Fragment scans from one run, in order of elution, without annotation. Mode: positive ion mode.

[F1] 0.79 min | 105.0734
105.070=100%  95.050=4%

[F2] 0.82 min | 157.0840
157.085=100%  93.070=4%

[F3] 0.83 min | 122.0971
122.098=100%  105.071=88%  106.075=12%  103.051=6%

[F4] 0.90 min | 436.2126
122.097=100%  105.069=74%  337.103=24%  338.104=15%  265.069=9%  106.070=8%  106.058=8%  123.109=8%  223.056=8%  123.084=8%  233.048=7%  340.136=7%  312.989=7%  124.043=6%  267.045=6%  360.157=6%  315.121=6%  233.080=6%  320.041=6%  415.179=6%  427.107=5%  337.197=3%  105.132=2%

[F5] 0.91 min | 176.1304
141.095=100%  176.129=58%  98.068=29%  115.095=26%  123.080=26%  141.059=25%  158.111=24%  97.067=16%  159.102=16%

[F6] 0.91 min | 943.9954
943.990=100%  337.107=13%  255.031=11%  279.992=10%  530.147=7%  420.735=7%  313.119=7%  844.194=6%  826.828=6%  483.036=6%  578.027=5%  372.908=5%  894.038=4%  306.796=3%  414.464=3%  567.538=3%

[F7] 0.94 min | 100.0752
100.076=100%  100.030=23%

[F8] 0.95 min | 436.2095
122.098=100%  105.068=57%  123.097=29%  337.100=22%  122.064=18%  338.111=15%  335.157=14%  239.058=13%  264.072=12%  214.097=11%  247.114=10%  320.112=10%  317.035=10%  319.104=9%  320.001=8%  290.853=8%  106.080=7%  302.170=7%  400.089=6%  420.204=6%

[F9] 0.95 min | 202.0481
187.095=100%  167.064=78%  183.112=78%  171.023=58%  178.957=51%  125.165=27%  125.134=25%  159.967=18%

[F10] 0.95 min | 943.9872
943.993=100%  120.065=14%  569.761=8%  302.833=8%  486.082=7%  723.076=7%  861.580=7%  921.999=7%  520.998=6%  695.998=5%  811.086=5%  857.893=5%  901.858=5%  915.950=5%  822.100=5%  883.961=5%  559.023=5%  413.058=5%  902.995=4%  120.139=4%  682.171=4%  388.885=3%  650.024=3%  586.099=2%  767.126=2%  933.590=2%  933.853=2%

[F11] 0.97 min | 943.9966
943.990=100%  677.347=9%  405.148=8%  339.224=7%  707.240=7%  302.962=6%  901.991=6%  835.057=6%  782.164=5%  677.964=5%  476.567=4%  385.090=3%  940.151=3%

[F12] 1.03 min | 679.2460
365.137=100%  337.106=52%  366.137=26%  365.066=9%  339.120=8%  338.107=6%  338.092=5%  367.145=5%  504.206=5%  199.060=4%  243.090=4%  337.019=4%  366.004=4%  339.062=4%  340.113=3%  334.177=3%  334.129=3%  367.198=3%  368.198=3%  416.974=3%  580.931=3%  367.108=3%  335.050=2%  441.186=2%  365.205=2%  677.118=2%  551.256=2%  374.992=2%  529.327=1%  366.937=1%  340.903=1%  441.950=1%

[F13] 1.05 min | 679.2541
365.136=100%  337.105=94%  366.137=32%  337.063=18%  338.109=15%  367.144=7%  392.127=7%  243.110=6%  337.009=6%  366.089=6%  470.576=6%  543.107=5%  312.251=5%  332.994=5%  637.954=5%  217.129=5%  554.124=4%  353.096=4%  323.282=4%  555.080=4%  339.090=3%  136.930=3%  517.927=3%  366.215=2%  365.669=2%

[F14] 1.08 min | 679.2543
365.134=100%  337.106=47%  366.145=18%  338.112=13%  367.148=6%  365.935=4%  623.006=4%  455.176=4%  365.046=3%  543.149=3%  363.093=3%  365.381=3%  334.105=3%  531.166=3%  241.104=3%  339.092=3%  399.103=3%  365.023=2%  367.091=2%  367.116=2%  333.276=2%  625.027=2%  440.183=2%  654.125=2%  471.731=1%  365.753=1%  337.697=1%  338.760=1%

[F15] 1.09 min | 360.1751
163.069=100%  156.894=23%  357.073=20%  169.072=18%  163.037=18%  221.011=17%  107.046=16%  199.095=16%  245.033=16%  339.236=16%  245.083=16%  164.085=16%  203.009=16%  220.151=15%  312.117=14%  105.031=14%  200.064=13%  233.066=13%  301.145=11%  163.004=11%  203.148=9%  265.250=7%  228.168=6%  357.241=4%  163.142=3%

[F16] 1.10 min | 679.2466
365.137=100%  337.104=52%  366.135=21%  338.104=14%  337.054=8%  243.088=7%  337.023=5%  547.152=4%  203.031=3%  365.202=3%  227.026=3%  333.076=3%  367.127=3%  175.026=3%  457.061=3%  364.969=2%  492.815=2%  441.128=2%  297.966=2%  367.241=2%  367.153=2%  339.132=2%  655.991=2%  539.096=2%  342.144=2%  364.874=2%

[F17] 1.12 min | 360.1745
163.076=100%  164.071=30%  105.033=19%  181.050=14%  287.034=14%  149.056=13%  216.052=13%  176.074=12%  357.107=12%  163.026=11%  339.219=10%  233.038=10%  343.169=9%  215.061=9%  232.106=9%  200.087=9%  313.023=9%  311.970=8%  343.060=8%

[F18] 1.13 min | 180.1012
180.100=100%  105.068=41%  163.046=14%  145.032=14%  134.099=11%  133.104=10%  84.962=9%  123.027=4%

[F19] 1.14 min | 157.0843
157.083=100%  113.060=26%

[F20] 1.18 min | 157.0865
157.084=100%  110.086=12%  137.996=9%  146.031=8%  77.108=8%  128.141=8%

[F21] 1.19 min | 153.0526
153.054=100%  135.105=19%  116.038=16%  135.079=12%  97.077=11%  117.088=10%  125.065=3%

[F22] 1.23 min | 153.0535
153.054=100%  131.974=8%  109.058=7%  129.975=6%

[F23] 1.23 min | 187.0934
187.093=100%  143.119=34%  83.090=29%  123.951=26%  171.066=23%  128.096=5%

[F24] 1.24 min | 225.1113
225.112=100%  209.166=32%  181.118=27%  182.040=27%  212.034=27%  155.975=17%  206.087=16%

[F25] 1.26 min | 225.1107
225.107=100%  202.021=21%  189.168=20%  202.997=15%  110.143=6%

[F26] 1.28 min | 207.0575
138.050=100%  196.941=81%  156.039=77%  189.065=57%  81.081=32%  189.108=20%

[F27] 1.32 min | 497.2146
337.105=100%  338.096=16%  337.039=13%  365.141=5%  339.018=3%  479.243=3%  338.043=3%  322.110=2%  336.983=2%  470.050=2%  337.960=2%  495.250=2%  339.110=2%  345.807=2%  367.094=1%  338.909=1%  339.817=1%

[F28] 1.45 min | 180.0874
162.069=100%  107.077=37%

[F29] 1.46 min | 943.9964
943.987=100%  657.973=7%  617.479=7%  424.160=5%  709.942=4%  874.098=4%  454.907=4%  929.749=3%  936.786=2%

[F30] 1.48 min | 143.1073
143.105=100%  125.096=20%  125.063=9%  126.097=3%

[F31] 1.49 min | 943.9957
943.995=100%  488.941=15%  545.958=14%  754.125=11%  247.931=10%  578.109=8%  324.871=8%  816.978=7%  495.044=7%  424.674=6%  486.937=5%  658.903=5%  485.824=5%  523.090=4%  509.068=3%  509.110=3%

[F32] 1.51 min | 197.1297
197.133=100%  179.113=27%  151.003=23%  151.077=17%  151.121=16%  160.983=10%  192.941=9%  123.034=9%  105.028=8%  180.175=5%

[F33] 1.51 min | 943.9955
944.008=100%  631.320=14%  527.819=11%  526.057=9%  183.102=9%  835.990=6%  578.971=6%  214.858=5%  521.145=5%  927.447=4%  565.957=3%  907.041=3%

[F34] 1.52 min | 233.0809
172.139=100%  160.997=71%  216.131=65%  175.026=64%  196.131=58%  215.149=40%  193.081=27%  171.090=24%

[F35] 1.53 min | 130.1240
130.124=100%  112.109=22%  118.042=19%  113.028=16%  113.091=14%  86.003=13%

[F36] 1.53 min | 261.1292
261.131=100%  143.110=16%  202.135=15%  227.131=14%  235.005=13%  98.046=12%  184.130=11%  207.100=11%  149.079=9%  182.115=8%  229.907=7%  211.110=6%  226.121=5%

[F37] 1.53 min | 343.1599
163.074=100%  183.100=69%  181.086=24%  105.036=24%  182.094=16%  164.081=14%  170.025=13%  184.103=11%  183.997=10%  184.052=10%  339.179=8%  199.067=8%  247.007=5%  193.054=4%

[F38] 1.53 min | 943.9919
943.989=100%  395.450=10%  201.097=8%  901.855=8%  442.995=8%  740.049=7%  465.053=6%  458.037=5%  903.003=5%  763.878=5%  638.031=4%  744.114=3%  942.234=3%  376.814=2%

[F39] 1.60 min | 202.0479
202.050=100%  128.062=21%  178.974=20%  95.082=18%  179.019=16%

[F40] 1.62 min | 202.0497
202.049=100%  162.037=15%  167.098=12%  113.035=10%  177.946=8%  183.106=6%  197.010=5%

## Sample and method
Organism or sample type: Homo sapiens
Acquired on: maXis
Study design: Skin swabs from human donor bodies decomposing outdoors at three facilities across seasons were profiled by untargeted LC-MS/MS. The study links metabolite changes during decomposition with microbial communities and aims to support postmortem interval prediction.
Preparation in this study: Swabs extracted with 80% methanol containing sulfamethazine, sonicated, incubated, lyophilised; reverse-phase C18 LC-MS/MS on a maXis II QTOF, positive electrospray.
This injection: treatment: decomposition of donor body outdoors; clinical group: deceased; extract: 80% methanol; method: reverse phase C18, positive ESI, maXis II; material: skin swab
Dataset: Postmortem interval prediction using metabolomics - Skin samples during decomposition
